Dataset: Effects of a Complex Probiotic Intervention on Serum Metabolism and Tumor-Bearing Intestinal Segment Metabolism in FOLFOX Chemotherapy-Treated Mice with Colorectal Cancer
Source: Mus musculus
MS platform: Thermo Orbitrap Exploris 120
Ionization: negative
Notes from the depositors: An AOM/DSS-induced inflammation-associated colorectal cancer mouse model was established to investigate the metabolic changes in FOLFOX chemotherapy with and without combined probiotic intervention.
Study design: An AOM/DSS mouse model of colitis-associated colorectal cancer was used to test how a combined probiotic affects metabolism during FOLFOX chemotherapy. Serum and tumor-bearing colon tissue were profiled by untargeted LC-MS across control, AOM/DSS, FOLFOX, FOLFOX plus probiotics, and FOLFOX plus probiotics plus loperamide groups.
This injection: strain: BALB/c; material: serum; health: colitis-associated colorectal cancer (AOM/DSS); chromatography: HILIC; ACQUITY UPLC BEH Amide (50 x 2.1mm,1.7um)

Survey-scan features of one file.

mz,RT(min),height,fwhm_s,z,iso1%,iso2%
147.011,0.66,8.4e5,13,-,-,-
521.419,0.66,8.0e5,9,1,40,-
507.222,0.66,7.8e5,5,-,-,-
214.144,0.66,6.2e5,6,-,-,-
795.546,0.66,5.4e5,6,-,-,-
119.016,0.66,5.3e5,9,-,-,-
457.330,0.66,4.8e5,3,-,-,-
449.237,0.66,3.7e5,3,-,-,-
852.538,0.66,3.6e5,5,-,-,-
461.237,0.66,3.5e5,4,-,-,-
523.434,0.66,2.8e5,4,-,-,-
831.501,0.66,2.5e5,13,-,-,-
119.034,0.67,1.4e6,9,-,-,-
555.271,0.67,1.3e6,7,-,-,-
509.237,0.67,1.3e6,6,1,32,-
511.253,0.67,1.2e6,5,-,-,-
914.549,0.67,1.2e6,5,1,57,-
101.060,0.67,1.1e6,5,-,-,-
245.117,0.67,8.0e5,5,-,-,-
761.578,0.67,7.5e5,7,1,43,-
888.593,0.67,5.3e5,7,1,63,-
557.286,0.67,4.5e5,7,-,-,-
910.599,0.67,4.2e5,4,-,-,-
327.216,0.67,4.1e5,9,-,-,-
83.013,0.67,3.9e5,6,-,-,-
249.149,0.67,3.8e5,7,-,-,-
874.574,0.67,3.7e5,3,-,-,-
145.014,0.67,3.7e5,7,-,-,-
857.516,0.67,3.5e5,7,-,-,-
239.077,0.67,3.4e5,3,-,-,-
377.232,0.67,3.1e5,7,-,-,-
527.284,0.67,3.0e5,4,-,-,-
404.191,0.67,2.8e5,4,-,-,-
247.071,0.67,2.7e5,7,-,-,-
146.045,0.67,2.6e5,8,-,-,-
162.055,0.67,2.6e5,7,-,-,-
461.310,0.68,1.4e6,7,-,-,-
263.043,0.68,1.1e6,4,-,-,-
531.271,0.68,1.0e6,9,1,31,-
994.618,0.68,1.0e6,4,1,49,-
984.623,0.68,9.6e5,3,1,65,50
962.629,0.68,9.4e5,5,1,60,57
926.607,0.68,8.8e5,5,1,46,-
290.062,0.68,7.8e5,5,-,-,-
281.050,0.68,7.7e5,7,-,-,-
195.050,0.68,7.3e5,5,-,-,-
942.581,0.68,6.9e5,6,1,35,-
223.045,0.68,6.8e5,7,-,-,-
403.159,0.68,6.1e5,7,-,-,-
765.505,0.68,5.4e5,8,-,-,-
296.061,0.68,4.3e5,5,-,-,-
335.133,0.68,4.0e5,3,-,-,-
423.164,0.68,3.7e5,4,-,-,-
337.149,0.68,3.7e5,5,-,-,-
249.024,0.68,3.4e5,8,-,-,-
369.299,0.69,1.2e6,3,-,-,-
331.077,0.69,3.7e5,3,-,-,-
505.279,0.69,3.2e5,4,-,-,-
229.043,0.69,2.1e5,9,-,-,-
447.204,0.69,1.9e5,9,-,-,-
293.086,0.69,1.7e5,5,-,-,-
187.133,0.70,1.2e6,5,-,-,-
185.017,0.70,1.0e6,9,-,-,-
270.170,0.70,8.6e5,6,-,-,-
247.133,0.70,7.0e5,3,-,-,-
871.687,0.70,6.0e5,9,1,66,-
311.167,0.70,4.0e5,8,-,-,-
496.245,0.70,3.6e5,25,-,-,-
448.218,0.70,2.5e5,5,-,-,-
363.251,0.70,2.1e5,7,-,-,-
832.564,0.70,1.9e5,12,-,-,-
361.235,0.70,1.8e5,5,-,-,-
856.565,0.70,1.5e5,4,-,-,-
297.242,0.70,1.5e5,9,-,-,-
132.074,0.71,6.3e5,20,-,-,-
191.072,0.71,6.0e5,3,-,-,-
435.222,0.71,5.0e5,5,-,-,-
425.180,0.71,4.6e5,3,-,-,-
229.143,0.71,4.5e5,6,-,-,-
230.024,0.71,3.9e5,7,-,-,-
375.252,0.71,3.8e5,4,-,-,-
309.118,0.71,3.7e5,7,-,-,-
553.300,0.71,3.5e5,3,-,-,-
250.967,0.71,3.5e5,5,-,-,-
790.534,0.71,3.4e5,5,-,-,-
902.543,0.71,3.0e5,26,-,-,-
191.001,0.71,2.8e5,7,-,-,-
314.983,0.71,2.6e5,3,-,-,-
172.990,0.71,2.6e5,6,-,-,-
147.946,0.71,2.6e5,26,-,-,-
102.019,0.71,2.3e5,7,-,-,-
860.603,0.71,2.3e5,8,1,69,-
304.157,0.71,1.6e5,6,-,-,-
130.058,0.71,1.3e5,20,-,-,-
183.006,0.71,1.3e5,10,-,-,-
255.159,0.73,1.7e6,9,1,13,-
172.957,0.73,7.3e5,7,-,-,-
277.073,0.73,5.4e5,3,-,-,-
151.061,0.73,4.9e5,5,-,-,-
232.924,0.73,3.5e5,5,-,-,-
765.455,0.73,3.3e5,13,-,-,-
337.235,0.73,2.8e5,7,-,-,-
535.302,0.73,1.6e5,6,-,-,-
796.583,0.73,1.3e5,4,-,-,-
183.015,0.74,4.9e5,4,-,-,-
267.071,0.74,4.2e5,12,-,-,-
135.045,0.74,2.8e5,5,-,-,-
420.222,0.74,2.7e5,3,-,-,-
321.137,0.74,2.6e5,4,-,-,-
453.175,0.74,2.5e5,9,-,-,-
142.020,0.74,2.4e5,26,-,-,-
869.672,0.74,1.4e5,5,-,-,-
246.980,0.74,1.3e5,55,-,-,-
180.033,0.75,1.2e6,9,-,-,-
172.036,0.75,5.4e5,4,-,-,-
97.004,0.75,4.8e5,4,-,-,-
313.092,0.75,4.3e5,5,-,-,-
339.199,0.75,2.6e5,28,-,-,-
972.601,0.75,2.3e5,3,-,-,-
215.041,0.75,1.9e5,4,-,-,-
139.026,0.75,1.9e5,3,-,-,-
751.440,0.76,8.0e5,13,1,44,-
355.284,0.76,2.4e5,3,-,-,-
537.287,0.76,1.9e5,3,-,-,-
315.082,0.76,1.8e5,3,-,-,-
249.061,0.76,1.6e5,5,-,-,-
325.039,0.76,1.6e5,3,-,-,-
766.460,0.76,1.5e5,11,-,-,-
240.035,0.77,1.3e6,27,-,-,-
211.133,0.77,9.3e5,5,-,-,-
218.045,0.77,7.1e5,14,-,-,-
389.180,0.77,2.9e5,5,-,-,-
281.138,0.77,2.3e5,3,-,-,-
835.585,0.77,1.9e5,9,-,-,-
778.533,0.77,1.9e5,7,-,-,-
327.253,0.77,1.7e5,3,-,-,-
887.558,0.77,1.4e5,21,-,-,-
265.074,0.77,1.1e5,11,-,-,-
846.579,0.78,1.5e6,9,-,-,-
926.565,0.78,2.1e5,8,-,-,-
253.056,0.78,1.4e5,9,-,-,-
784.519,0.78,1.2e5,19,-,-,-
315.216,0.79,6.9e5,5,-,-,-
335.221,0.79,5.1e5,7,-,-,-
870.579,0.79,4.9e5,9,1,55,-
513.269,0.79,4.8e5,7,1,25,-
868.561,0.79,4.3e5,9,1,54,-
753.454,0.79,3.4e5,13,1,41,-
767.471,0.79,2.0e5,8,-,-,-
843.548,0.79,1.8e5,9,-,-,-
500.285,0.79,1.4e5,4,-,-,-
863.579,0.79,1.3e5,7,-,-,-
93.841,0.79,1.3e5,8,-,-,-
471.221,0.79,1.3e5,7,-,-,-
256.049,0.79,1.2e5,9,-,-,-
896.598,0.80,4.2e5,9,1,52,28
834.582,0.80,3.8e5,11,-,-,-
127.001,0.80,3.7e5,10,-,-,-
445.294,0.80,3.5e5,5,-,-,-
860.533,0.80,1.9e5,25,-,-,-
207.059,0.80,1.8e5,3,-,-,-
137.035,0.80,1.8e5,5,-,-,-
954.562,0.80,1.8e5,5,-,-,-
383.206,0.80,1.5e5,7,-,-,-
623.342,0.80,1.3e5,3,-,-,-
787.538,0.80,1.2e5,9,-,-,-
241.038,0.80,1.1e5,22,-,-,-
741.504,0.80,1.1e5,5,-,-,-
219.048,0.80,1.1e5,9,-,-,-
957.578,0.80,1.0e5,5,-,-,-
163.024,0.80,8.6e4,8,-,-,-
221.081,0.81,2.5e5,5,-,-,-
171.052,0.81,1.9e5,4,-,-,-
165.019,0.81,1.5e5,13,-,-,-
432.149,0.81,1.5e5,3,-,-,-
184.051,0.81,1.2e5,11,-,-,-
467.372,0.81,1.1e5,3,-,-,-
778.459,0.81,9.4e4,12,-,-,-
114.056,0.81,8.7e4,4,-,-,-
190.035,0.81,8.6e4,5,-,-,-
124.040,0.81,7.9e4,7,-,-,-
239.091,0.83,1.4e6,4,1,11,-
417.139,0.83,6.7e5,4,-,-,-
184.985,0.83,4.6e5,13,-,-,-
153.055,0.83,2.7e5,4,-,-,-
892.561,0.83,2.4e5,8,1,43,-
157.050,0.83,2.2e5,9,-,-,-
430.207,0.83,2.1e5,12,-,-,-
235.045,0.83,2.0e5,10,-,-,-
93.034,0.83,2.0e5,4,-,-,-
386.080,0.83,1.6e5,4,-,-,-
302.087,0.83,1.6e5,3,-,-,-
114.936,0.83,1.6e5,10,-,-,-
321.094,0.83,1.3e5,3,-,-,-
279.082,0.83,1.1e5,7,-,-,-
87.000,0.83,9.8e4,6,-,-,-
545.258,0.83,9.7e4,4,-,-,-
930.560,0.83,9.6e4,4,-,-,-
218.988,0.83,9.3e4,5,-,-,-
252.071,0.83,9.3e4,9,-,-,-
143.991,0.83,9.2e4,7,-,-,-
159.065,0.83,9.2e4,4,-,-,-
369.227,0.84,1.6e6,5,1,26,-
341.268,0.84,1.3e6,3,-,-,-
255.046,0.84,1.3e6,26,-,-,-
112.015,0.84,1.3e6,3,-,-,-
367.211,0.84,1.1e6,10,1,25,-
187.046,0.84,5.6e5,3,-,-,-
155.020,0.84,4.9e5,3,-,-,-
359.188,0.84,2.9e5,3,-,-,-
899.680,0.84,2.4e5,12,1,44,-
432.222,0.84,2.2e5,5,-,-,-
349.089,0.84,1.8e5,4,-,-,-
278.051,0.84,1.6e5,9,-,-,-
791.471,0.84,1.3e5,14,-,-,-
149.944,0.84,1.3e5,21,-,-,-
336.225,0.84,1.2e5,5,-,-,-
311.221,0.84,1.0e5,4,-,-,-
146.024,0.84,8.5e4,5,-,-,-
146.965,0.85,1.3e6,10,-,-,-
173.118,0.85,1.0e6,7,-,-,-
339.253,0.85,8.5e5,3,-,-,-
171.986,0.85,7.1e5,9,-,-,-
244.997,0.85,5.8e5,13,-,-,-
353.232,0.85,5.2e5,7,1,21,-
272.992,0.85,3.5e5,9,-,-,-
143.071,0.85,3.5e5,3,-,-,-
135.066,0.85,3.5e5,4,-,-,-
195.087,0.85,3.2e5,5,-,-,-
375.181,0.85,2.9e5,19,-,-,-
307.004,0.85,2.8e5,7,-,-,-
115.003,0.85,1.6e5,29,-,-,-
595.492,0.85,1.6e5,5,-,-,-
250.056,0.85,1.6e5,11,-,-,-
982.596,0.85,1.5e5,5,-,-,-
116.071,0.85,1.1e5,19,-,-,-
234.961,0.85,1.1e5,5,-,-,-
212.980,0.86,1.2e6,8,1,8,9
174.055,0.86,6.1e5,3,-,-,-
325.237,0.86,5.9e5,2,-,-,-
329.232,0.86,5.7e5,5,1,20,-
300.987,0.86,2.7e5,6,-,-,-
227.092,0.86,2.3e5,3,-,-,-
322.977,0.86,1.5e5,5,-,-,-
344.959,0.86,1.3e5,5,-,-,-
295.066,0.86,1.3e5,3,-,-,-
432.975,0.86,1.2e5,5,-,-,-
134.865,0.86,1.2e5,7,-,-,-
170.996,0.86,1.1e5,7,-,-,-
378.175,0.86,8.0e4,3,-,-,-
200.128,0.87,7.1e5,17,1,13,-
228.159,0.87,5.6e5,3,-,-,-
327.253,0.87,2.8e5,3,-,-,-
281.070,0.87,2.4e5,10,-,-,-
777.456,0.87,2.2e5,15,-,-,-
187.960,0.87,2.1e5,10,-,-,-
435.222,0.87,2.0e5,3,-,-,-
577.373,0.87,1.8e5,17,-,-,-
144.967,0.87,1.4e5,7,-,-,-
365.088,0.87,1.3e5,11,-,-,-
792.474,0.87,9.7e4,6,-,-,-
279.009,0.87,9.6e4,5,-,-,-
253.030,0.87,8.5e4,8,-,-,-
389.107,0.88,4.1e5,4,-,-,-
364.087,0.88,1.3e5,5,-,-,-
263.967,0.88,9.0e4,4,-,-,-
301.092,0.89,6.3e5,5,-,-,-
259.190,0.89,5.7e5,3,-,-,-
361.112,0.89,5.6e5,5,-,-,-
417.025,0.89,2.8e5,5,-,-,-
287.185,0.89,2.2e5,5,-,-,-
433.000,0.89,2.2e5,4,-,-,-
229.019,0.89,1.1e5,12,-,-,-
789.506,0.89,1.1e5,13,-,-,-
297.152,0.89,1.0e5,24,-,-,-
239.058,0.89,8.2e4,5,-,-,-
483.271,0.90,3.4e5,20,1,37,-
683.098,0.90,1.9e5,16,-,-,-
114.936,0.90,1.7e5,5,-,-,-
555.315,0.90,1.7e5,3,-,-,-
395.169,0.90,1.4e5,13,-,-,-
411.009,0.90,1.0e5,4,-,-,-
82.954,0.90,1.0e5,17,-,-,-
329.010,0.90,9.1e4,7,-,-,-
145.061,0.90,8.5e4,3,-,-,-
126.019,0.90,8.3e4,16,-,-,-
191.019,0.91,1.5e6,22,1,10,-
323.002,0.91,8.8e5,7,-,-,-
617.271,0.91,6.3e5,22,1,34,14
543.022,0.91,5.9e5,5,1,19,-
569.331,0.91,5.8e5,5,1,43,-
285.963,0.91,4.9e5,6,-,-,-
139.001,0.91,4.2e5,6,-,-,-
978.588,0.91,3.3e5,6,1,49,-
479.299,0.91,2.7e5,3,-,-,-
753.997,0.91,2.2e5,5,-,-,-
1009.703,0.91,2.2e5,7,1,69,-
558.996,0.91,1.9e5,5,-,-,-
456.990,0.91,1.7e5,5,-,-,-
296.984,0.91,1.5e5,7,-,-,-
521.032,0.91,1.5e5,3,-,-,-
422.981,0.91,1.4e5,5,-,-,-
130.022,0.91,1.4e5,18,-,-,-
392.005,0.91,1.3e5,7,-,-,-
167.061,0.91,1.3e5,18,-,-,-
405.005,0.91,1.2e5,5,-,-,-
487.270,0.91,1.2e5,7,-,-,-
88.004,0.91,1.0e5,16,-,-,-
248.972,0.91,9.9e4,20,-,-,-
517.256,0.91,9.7e4,5,-,-,-
187.051,0.91,9.5e4,19,-,-,-
518.002,0.93,1.6e6,5,1,16,11
391.284,0.93,1.4e6,4,1,29,-
982.621,0.93,1.2e6,6,1,63,-
502.028,0.93,9.6e5,6,1,15,-
669.019,0.93,9.5e5,5,1,25,21
99.008,0.93,8.9e5,9,-,-,-
533.976,0.93,6.3e5,6,-,-,-
527.048,0.93,5.7e5,5,-,-,-
229.143,0.93,4.7e5,15,-,-,-
121.999,0.93,4.0e5,7,-,-,-
873.065,0.93,3.6e5,3,-,-,-
738.022,0.93,3.4e5,5,-,-,-
618.953,0.93,2.7e5,6,-,-,-
889.040,0.93,2.7e5,3,-,-,-
1006.619,0.93,2.7e5,6,1,68,-
127.014,0.93,2.6e5,6,-,-,-
857.091,0.93,2.5e5,3,-,-,-
287.961,0.93,2.4e5,5,-,-,-
355.019,0.93,1.8e5,7,-,-,-
117.928,0.93,1.7e5,29,-,-,-
383.014,0.93,1.6e5,5,-,-,-
863.561,0.93,1.6e5,14,-,-,-
172.040,0.93,1.4e5,14,-,-,-
374.980,0.93,1.3e5,6,-,-,-
535.975,0.93,1.3e5,5,-,-,-
295.007,0.93,1.2e5,7,-,-,-
112.051,0.93,1.1e5,22,-,-,-
587.005,0.93,1.0e5,5,-,-,-
72.561,0.93,1.0e5,3,-,-,-
475.009,0.93,9.3e4,5,-,-,-
269.211,0.93,6.5e4,13,-,-,-
297.982,0.94,7.8e5,8,-,-,-
281.088,0.94,4.7e5,6,-,-,-
602.979,0.94,2.9e5,7,-,-,-
363.072,0.94,2.3e5,17,-,-,-
378.083,0.94,2.2e5,9,-,-,-
930.590,0.94,1.9e5,5,1,50,-
1002.589,0.94,1.8e5,5,-,-,-
97.040,0.94,1.5e5,27,-,-,-
296.956,0.94,1.5e5,5,-,-,-
375.077,0.94,1.3e5,5,-,-,-
515.027,0.94,1.3e5,6,-,-,-
377.051,0.94,1.2e5,5,-,-,-
389.031,0.94,1.1e5,6,-,-,-
312.958,0.94,1.1e5,5,-,-,-
256.986,0.94,1.0e5,5,-,-,-
143.034,0.94,1.0e5,15,-,-,-
279.033,0.95,7.9e5,9,-,-,-
980.603,0.95,2.8e5,6,1,51,-
294.929,0.95,2.4e5,10,-,-,-
206.012,0.95,2.4e5,29,-,-,-
192.050,0.95,2.1e5,3,-,-,-
194.045,0.95,1.9e5,18,-,-,-
490.982,0.95,1.6e5,5,-,-,-
296.926,0.95,1.6e5,10,-,-,-
641.088,0.95,1.6e5,25,1,49,-
899.530,0.95,1.4e5,20,-,-,-
499.053,0.95,1.3e5,3,-,-,-
407.979,0.95,1.2e5,9,-,-,-
199.169,0.95,1.2e5,17,-,-,-
331.247,0.95,1.2e5,7,-,-,-
128.046,0.95,1.1e5,7,-,-,-
112.988,0.95,9.4e4,19,-,-,-
116.934,0.95,9.2e4,9,-,-,-
382.113,0.96,3.6e5,13,-,-,-
186.987,0.96,3.1e5,8,-,-,-
424.086,0.96,2.6e5,8,-,-,-
254.989,0.96,2.2e5,8,-,-,-
164.056,0.96,1.8e5,3,-,-,-
440.059,0.96,1.4e5,7,-,-,-
337.075,0.96,1.2e5,5,-,-,-
417.320,0.96,1.1e5,19,-,-,-
76.970,0.96,7.5e4,7,-,-,-
377.159,0.96,6.0e4,4,-,-,-
129.019,0.97,1.6e6,29,-,-,-
137.986,0.97,8.1e5,23,-,-,-
861.544,0.97,2.1e5,24,-,-,-
382.959,0.97,2.0e5,9,-,-,-
366.985,0.97,1.4e5,11,-,-,-
389.289,0.97,1.4e5,27,-,-,-
87.045,0.97,1.2e5,7,-,-,-
390.954,0.97,1.1e5,6,-,-,-
407.006,0.97,1.0e5,6,-,-,-
257.238,0.97,1.0e5,11,-,-,-
206.048,0.97,9.6e4,12,-,-,-
934.598,0.97,7.0e4,7,-,-,-
256.049,0.97,6.8e4,9,-,-,-
143.107,0.97,6.8e4,4,-,-,-
186.088,0.97,6.4e4,7,-,-,-
